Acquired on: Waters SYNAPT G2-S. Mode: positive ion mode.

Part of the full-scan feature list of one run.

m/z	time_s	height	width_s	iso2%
229.045	692	4.6e2	6	-
492.272	694	4.7e2	5	-
147.008	697	5.3e2	1	-
448.245	698	5.7e2	4	-
448.244	706	5.4e2	4	-
347.157	711	4.5e2	1	-
274.175	719	4.4e2	3	-
477.252	720	6.1e2	9	-
476.300	720	9.4e2	1	-
153.076	721	4.9e2	3	-
325.206	721	4.5e2	1	-
476.296	721	9.5e2	3	-
135.066	721	9.5e2	4	-
180.122	722	1.5e3	5	-
492.271	726	7.4e2	6	-
477.252	727	7.8e2	11	-
244.638	732	5.2e2	1	-
492.269	733	6.9e2	4	-
448.252	733	5.2e2	5	-
448.245	736	7.0e2	2	-
347.156	736	4.9e2	9	-
463.237	737	5.0e2	4	-
388.170	737	4.8e2	1	-
520.321	746	9.5e2	5	-
463.237	747	6.2e2	1	-
359.155	749	6.4e2	1	-
448.240	753	7.3e2	2	-
274.174	757	5.0e2	1	-
448.246	758	1.0e3	22	-
448.251	760	5.4e2	2	-
331.207	760	5.2e2	3	-
477.252	761	7.8e2	3	-
503.272	762	5.0e2	1	-
331.207	763	5.4e2	2	-
447.261	764	6.3e2	3	-
634.303	765	5.1e2	4	-
564.346	765	8.1e2	5	-
325.205	769	5.8e2	9	-
558.308	769	4.4e2	2	-
291.131	769	2.0e3	63	4
244.638	770	4.7e2	2	-
325.207	771	5.6e2	2	-
477.249	772	6.0e2	3	-
388.173	772	4.8e2	2	-
244.638	772	5.9e2	3	-
388.170	773	5.0e2	3	-
274.173	774	6.7e2	3	-
492.275	779	8.4e2	2	-
608.371	782	8.0e2	5	-
449.243	783	5.2e2	4	-
331.206	784	6.4e2	6	-
513.300	784	4.7e2	3	-
477.252	785	9.0e2	26	-
493.271	787	5.0e2	3	-
331.708	787	5.1e2	2	-
503.269	788	5.6e2	2	-
558.309	789	5.0e2	2	-
634.304	791	4.7e2	9	-
489.252	791	4.7e2	3	-
244.638	797	7.1e2	1	-
652.397	797	7.9e2	4	-
634.306	798	5.6e2	5	-
444.243	799	5.2e2	2	-
274.173	799	6.7e2	1	-
447.262	799	6.5e2	3	-
652.403	800	5.0e2	1	-
291.131	802	6.6e2	6	-
205.158	802	4.5e2	1	-
571.303	802	4.4e2	3	-
325.205	804	6.6e2	7	-
634.307	804	5.1e2	2	-
449.245	804	4.6e2	8	-
558.309	804	5.4e2	5	-
477.252	805	9.0e2	18	-
513.299	806	5.3e2	10	-
493.269	806	5.6e2	4	-
447.264	809	7.1e2	5	-
308.702	809	5.1e2	3	-
244.638	809	5.0e2	4	-
274.173	810	6.5e2	2	-
432.196	810	5.6e2	2	-
696.421	810	6.7e2	2	-
503.268	811	5.2e2	3	-
696.426	811	5.1e2	1	-
513.300	812	5.5e2	4	-
388.172	813	7.2e2	1	-
291.131	814	6.2e2	3	-
447.263	814	5.7e2	3	-
244.638	814	5.8e2	2	-
503.266	815	4.4e2	3	-
448.246	815	1.7e3	19	-
388.170	815	7.1e2	8	-
558.308	815	6.8e2	7	-
634.310	818	4.4e2	2	-
489.252	818	5.7e2	3	-
571.303	818	4.6e2	7	-
331.706	819	4.6e2	2	-
388.171	819	6.8e2	9	-
449.245	819	6.0e2	10	-
447.243	821	5.7e3	71	-
